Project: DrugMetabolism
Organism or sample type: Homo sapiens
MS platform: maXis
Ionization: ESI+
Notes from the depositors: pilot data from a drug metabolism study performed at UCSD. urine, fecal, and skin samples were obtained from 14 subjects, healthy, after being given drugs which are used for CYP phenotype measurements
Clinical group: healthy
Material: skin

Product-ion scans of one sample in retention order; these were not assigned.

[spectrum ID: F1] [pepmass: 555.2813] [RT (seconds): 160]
mass	height
147.0622	1
181.0484	1
207.1338	1
219.0985	1
229.1464	1
249.0751	1
249.1121	1
251.0948	1
269.1805	1
282.0981	1
283.1588	1
291.1127	1
293.0973	1
293.1368	2
295.1566	2
296.1715	1
297.1301	1
297.1646	1
309.1645	1
311.1482	2
315.0781	1
327.1624	1
337.1073	2
340.1354	1
537.2691	1
553.2366	1
553.2966	1
555.2810	100

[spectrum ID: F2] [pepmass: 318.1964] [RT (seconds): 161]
mass	height
89.0549	66
102.0650	33
124.0792	45
133.0836	90
146.0900	17
149.0521	14
150.0617	33
155.0967	28
167.0669	18
175.1107	14
177.1084	52
181.0463	30
181.0713	15
207.0779	15
216.0722	15
231.0555	22
240.0823	100
252.0823	25
261.0893	15
267.0878	21
268.0966	16
270.2063	22
281.1773	16
285.0483	16
287.0800	16
297.0982	87
299.1824	18
316.2141	19

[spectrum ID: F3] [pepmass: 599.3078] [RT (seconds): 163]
mass	height
137.0564	2
140.0452	1
181.0483	19
182.0513	3
205.0866	1
209.1565	1
227.1651	2
245.1413	1
283.1502	3
285.1289	10
286.1431	2
311.1436	1
325.2111	2
335.1486	2
335.1851	2
337.1063	11
337.1675	3
339.1389	2
339.1833	1
343.1061	5
343.1460	1
352.1822	1
353.1245	1
353.1552	2
353.1919	3
355.1720	2
597.2268	1
599.3073	100

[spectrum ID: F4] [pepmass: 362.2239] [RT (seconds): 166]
mass	height
86.0301	9
89.0558	70
90.0584	12
99.0392	10
102.0644	29
103.9005	12
105.0259	14
124.0810	14
125.0922	17
133.0836	100
149.0533	8
155.0993	25
163.0761	17
167.0697	8
181.0392	11
189.0531	12
195.0584	11
205.1246	8
210.0164	9
219.1001	10
282.1345	12
283.1159	8
295.1372	9
302.2183	10
307.1488	9
314.1163	9
318.2180	16
344.1502	8

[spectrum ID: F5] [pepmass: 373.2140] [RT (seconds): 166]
mass	height
109.0976	10
119.0822	5
133.0981	5
135.1135	21
137.0940	4
151.1461	3
175.1467	12
193.1574	30
194.1613	3
211.1681	100
212.1702	12

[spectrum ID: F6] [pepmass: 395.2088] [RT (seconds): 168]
mass	height
89.0554	49
133.0824	33
144.0740	15
152.0383	11
155.1062	8
166.0885	32
177.1142	13
183.0957	11
188.1032	22
211.0933	94
211.1722	11
215.0945	9
223.1229	8
227.0560	9
245.0710	9
263.0738	9
268.1210	8
279.1600	9
286.1497	12
300.1428	9
319.1301	11
332.1488	9
337.1557	8
375.1743	8
375.2235	14
376.1858	14
393.1888	100
393.2234	31

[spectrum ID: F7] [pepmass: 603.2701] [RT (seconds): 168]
mass	height
103.0727	2
133.0836	5
147.1008	3
177.1107	5
227.0603	5
235.1000	3
245.0717	9
263.0798	6
291.1201	14
293.1347	3
300.1793	3
303.0797	2
305.1291	3
319.1153	3
319.1551	4
321.1339	4
335.1898	3
337.1035	3
349.1672	3
365.1318	6
415.1026	3
415.1645	100
416.1680	21
417.1766	4
421.2862	2
431.1343	4
433.1716	6
600.3719	5

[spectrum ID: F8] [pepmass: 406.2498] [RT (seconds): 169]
mass	height
80.0484	13
87.0411	9
89.0548	73
102.0609	24
124.0769	45
131.0661	7
133.0830	100
135.1047	7
144.0780	13
146.0952	11
149.0960	11
153.0790	7
155.0939	13
164.0997	7
176.1099	8
177.1115	46
197.0478	8
199.1236	17
214.0769	7
221.1380	30
267.0932	12
275.2221	7
277.1396	7
291.1053	7
347.1985	10
362.2484	7
391.2199	7
404.2088	8

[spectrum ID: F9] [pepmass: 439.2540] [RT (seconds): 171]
mass	height
87.0393	12
89.0552	100
107.0652	5
124.0776	10
133.0833	62
135.0954	7
144.0734	30
151.1084	6
155.0974	18
166.0888	41
168.1060	7
175.0912	5
177.1107	29
188.1024	65
197.0966	5
199.1233	11
210.1146	20
221.1357	7
232.1314	17
241.1194	7
254.1421	9
283.1727	6
297.1302	6
405.1902	6
421.1857	6
436.2405	7
437.2179	34
437.2505	69

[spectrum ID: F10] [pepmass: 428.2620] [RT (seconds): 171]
mass	height
85.0568	11
89.0544	89
95.0459	9
102.0607	13
117.0867	10
124.0773	29
133.0841	100
134.0856	24
141.0866	12
142.0919	9
146.0874	27
155.0968	38
164.1017	10
177.1104	68
199.1256	18
221.1347	27
240.1211	8
241.1419	14
265.1438	14
269.0797	9
284.1719	10
285.1436	10
307.1428	9
377.2359	14
409.1868	10
412.1888	10
426.2103	28
426.2612	11

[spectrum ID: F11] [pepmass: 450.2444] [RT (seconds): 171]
mass	height
87.0379	4
89.0557	16
90.0586	2
102.0622	9
133.0817	20
142.0883	3
144.0707	3
155.0981	5
175.0883	3
177.1095	14
188.0984	2
199.1283	3
221.1361	5
232.1264	3
243.1470	3
265.1407	5
277.0989	2
283.0237	3
283.1789	3
309.1888	2
321.1065	2
404.1384	2
439.2645	3
439.7548	3
447.2360	2
447.7383	9
448.2376	2
450.2437	100

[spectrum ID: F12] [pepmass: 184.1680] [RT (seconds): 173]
mass	height
81.0643	10
83.0795	8
99.0748	17
101.0516	6
102.9275	6
106.9359	11
107.0785	8
111.0740	8
121.0570	8
122.9457	8
123.1126	7
125.0590	12
127.0743	6
129.0551	9
137.0948	6
138.0209	9
139.0997	6
141.9503	14
142.0784	7
149.1294	12
159.9671	14
160.0755	6
161.0591	8
164.0714	7
167.1059	13
167.1404	7
168.1460	7
184.1669	100

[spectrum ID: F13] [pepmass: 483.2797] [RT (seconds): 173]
mass	height
87.0385	17
89.0547	89
117.0854	5
133.0834	100
134.0880	9
144.0735	56
155.1020	14
166.0875	83
177.1100	53
178.1133	7
188.1026	37
195.1319	5
199.0547	5
210.1150	42
221.1371	25
232.1293	32
239.1527	5
243.1483	10
251.1141	5
254.1450	7
255.1451	5
265.1451	7
276.1575	8
283.1436	13
283.1732	6
480.2612	8
480.7318	6
481.2442	26

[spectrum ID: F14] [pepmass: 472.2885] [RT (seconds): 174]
mass	height
80.0503	18
87.0409	9
89.0552	63
102.0633	26
113.0554	4
124.0792	25
133.0825	100
146.0916	13
155.0963	38
168.1054	9
175.0927	8
177.1089	49
186.1164	5
199.1238	19
221.1357	25
233.0788	11
243.1485	10
257.1420	4
261.1079	6
262.1052	4
263.1248	7
265.1611	11
323.1611	4
327.1490	6
453.2810	4
469.2753	16
469.7423	9
470.2474	10

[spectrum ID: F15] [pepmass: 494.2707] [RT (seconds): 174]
mass	height
87.0390	2
89.0555	7
133.0842	3
146.0856	1
151.0359	4
166.0885	3
177.1016	1
184.0635	1
185.0834	2
188.1023	3
210.1134	4
232.1292	2
249.1075	1
252.0882	2
254.1427	1
254.1674	1
265.1462	1
276.1533	2
283.1516	5
286.1298	1
291.1201	2
313.0893	2
368.1332	1
483.2791	2
491.2133	2
491.2594	14
491.7679	6
494.2701	100

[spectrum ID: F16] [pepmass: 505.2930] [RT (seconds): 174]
mass	height
87.0390	8
89.0546	100
90.0568	8
102.0622	8
117.0860	7
131.0656	11
133.0826	79
134.0854	8
144.0744	65
155.0992	23
164.0995	7
166.0877	60
177.1116	47
188.1025	56
199.1272	7
210.1139	62
221.1368	27
232.1255	28
233.0795	13
254.1408	18
261.1170	7
267.1547	12
283.1759	9
293.1280	12
303.1522	9
327.1987	7
337.1070	8
502.2599	7

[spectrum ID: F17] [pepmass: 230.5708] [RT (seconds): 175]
mass	height
105.0293	100
106.0166	2
106.0336	6
145.0151	4
149.0567	23
150.0592	14
151.0738	2
160.9887	13
163.0257	13
164.0267	2
179.0014	24
180.0037	2
181.0380	11
184.1682	3
197.0105	27
207.0250	2
207.0535	9
208.0512	3
212.0965	2
214.9926	2
215.0227	33
225.0635	20

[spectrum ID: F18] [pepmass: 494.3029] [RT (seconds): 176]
mass	height
89.0549	71
102.0630	16
133.0834	100
149.0541	28
155.0965	40
177.1111	72
179.1085	17
199.1255	18
211.0937	26
221.1375	34
230.0716	37
233.0770	23
234.0822	14
267.0550	32
281.1382	41
282.1364	14
283.0276	32
283.1512	42
288.1194	17
301.0957	62
302.1047	23
303.0307	38
319.1058	32
386.1648	17
391.6685	18
459.2760	16
477.2854	16
491.2568	25

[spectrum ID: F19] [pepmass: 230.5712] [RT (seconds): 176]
mass	height
105.0292	100
106.0319	10
145.0123	4
149.0565	20
150.0604	13
160.9891	6
162.9969	2
163.0266	15
178.9991	24
181.0354	9
197.0111	31
198.0151	3
207.0515	17
215.0207	33
216.0247	8
225.0611	15

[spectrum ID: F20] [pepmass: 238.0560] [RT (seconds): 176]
mass	height
77.0307	5
81.0283	6
85.0607	5
93.0652	7
105.0285	79
106.0334	12
123.0726	6
130.8880	5
133.0973	12
149.0567	100
151.1081	7
155.1037	8
163.0443	6
163.0671	9
175.1275	5
179.1092	11
182.9698	8
196.9451	5
197.0018	5
200.9821	17
212.0989	6
212.9821	29
220.9864	10
221.1170	27
226.9858	5
228.9999	8
229.0963	5
230.9937	5

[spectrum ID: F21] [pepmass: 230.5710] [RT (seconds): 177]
mass	height
105.0295	100
106.0318	6
107.0807	3
119.0809	3
123.1159	4
125.0956	5
145.0132	6
149.0577	27
150.0598	15
156.1355	2
160.9852	12
163.0262	20
171.0983	3
177.0504	7
179.0008	17
181.0356	13
189.1102	3
190.0993	2
193.1597	6
197.0108	32
199.0467	2
207.0327	3
207.0552	21
211.1671	3
215.0217	53
216.0281	5
225.0135	2
225.0618	17

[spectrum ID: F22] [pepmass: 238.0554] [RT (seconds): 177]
mass	height
81.0279	6
105.0294	100
106.0311	7
111.0778	7
119.0818	16
121.0979	6
137.0598	7
149.0567	55
151.1098	6
152.0367	7
161.0939	11
163.0313	7
163.0585	8
163.0772	16
166.0884	6
179.0985	9
182.9767	9
194.9708	12
200.9809	10
207.0475	7
208.0974	7
211.0926	9
212.9846	15
219.1394	9
220.9854	10
221.1196	25
230.1059	7
230.9857	7

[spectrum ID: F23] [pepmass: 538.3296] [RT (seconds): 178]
mass	height
80.0477	27
89.0551	96
102.0668	25
133.0846	100
134.0902	16
155.0964	51
177.1082	80
199.1249	22
221.1398	64
225.1042	15
279.1021	13
283.1054	13
307.1400	15
309.1953	20
310.1376	16
321.1672	15
325.1671	17
325.3004	13
331.1513	20
337.1024	21
353.1752	16
428.8866	17
519.5954	13
521.2761	14
535.2762	26
535.3284	27
536.2529	15
536.3219	16

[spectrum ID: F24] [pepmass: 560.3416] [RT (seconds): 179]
mass	height
87.0414	13
89.0548	82
102.0631	15
117.0885	14
124.0793	17
131.0693	11
133.0832	93
146.0893	11
155.0950	27
175.0929	11
177.1088	84
199.1270	25
221.1355	31
233.0766	11
243.1532	42
265.1725	11
269.1817	12
333.1648	11
335.1858	16
337.1041	100
338.1045	11
349.1576	20
350.1552	9
351.1819	55
351.2127	13
478.1796	10
557.2944	15
558.3265	15

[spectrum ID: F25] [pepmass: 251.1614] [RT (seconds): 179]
mass	height
83.0813	4
99.0389	7
112.0803	5
125.0443	4
133.0937	4
135.0407	5
147.0858	8
158.0748	5
161.0940	4
167.0719	4
168.0629	6
169.1150	7
171.0967	5
188.0855	8
193.0843	5
196.2466	6
198.0829	6
204.0720	5
207.0305	5
207.0538	6
225.0766	4
229.0781	6
230.0842	6
235.0818	5
235.1402	5
235.8854	9
243.1245	5
251.1610	100

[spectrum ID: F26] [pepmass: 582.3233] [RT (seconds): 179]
mass	height
87.0396	4
89.0542	19
124.0760	11
131.0692	4
133.0833	41
134.0883	5
144.0739	4
146.0927	5
155.0975	15
166.0887	3
177.1104	43
178.1171	4
199.1230	10
221.1354	20
243.1494	9
265.1648	6
267.1584	4
283.1752	4
287.1704	4
309.1937	4
337.1090	5
351.1836	4
579.3145	8
579.3420	7
579.8096	6
579.8448	4
580.3389	5
582.3259	100

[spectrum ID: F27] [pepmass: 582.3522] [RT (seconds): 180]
mass	height
80.0491	6
87.0425	7
89.0552	53
102.0645	7
133.0827	100
134.0851	6
146.0920	6
155.0964	24
177.1104	58
178.1135	6
188.1051	7
199.1263	16
221.1365	25
243.1501	14
251.1590	6
265.1384	11
265.1619	12
267.1563	9
287.1807	5
309.1869	8
323.1458	8
337.1059	15
338.1116	6
351.2014	6
579.3188	27
579.8414	6
580.2942	6
580.3581	8

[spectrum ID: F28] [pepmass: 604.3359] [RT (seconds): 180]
mass	height
81.0276	2
89.0549	3
133.0824	6
144.0740	2
177.1094	4
188.1005	3
210.1157	2
232.1205	2
265.1339	2
276.1604	2
287.1159	2
293.1488	1
335.1847	6
337.1061	3
351.1806	5
365.1272	4
365.1611	2
365.1909	2
367.1928	2
391.1870	2
593.3363	4
593.8467	2
601.2739	2
601.3264	9
601.8547	7
602.2338	1
602.3593	5
604.3354	100

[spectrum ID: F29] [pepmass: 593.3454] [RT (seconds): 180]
mass	height
89.0557	62
133.0840	100
144.0781	17
166.0890	47
177.1130	51
185.1308	15
188.1010	54
210.1104	19
221.1404	18
232.1281	20
254.1383	20
265.1641	19
277.1374	23
285.0856	17
323.1475	16
325.2078	15
335.1824	34
337.1079	78
349.1555	18
351.1846	23
365.1367	21
407.1224	18
589.8182	15
590.3139	30
590.8118	15
591.2801	20
591.3147	21
593.3415	38

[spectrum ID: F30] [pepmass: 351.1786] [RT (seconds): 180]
mass	height
135.0769	2
181.0867	3
207.1381	3
211.1467	2
215.0942	2
220.9987	2
229.1010	4
233.1577	3
235.0944	43
235.1489	2
242.1141	4
246.1022	3
251.1126	3
266.1040	2
266.1377	2
275.1255	3
277.0984	5
278.1067	2
279.0682	2
293.1361	10
294.1349	3
319.0698	2
333.1682	3
333.2078	4
335.1844	4
349.1644	21
349.2019	23
351.1789	100
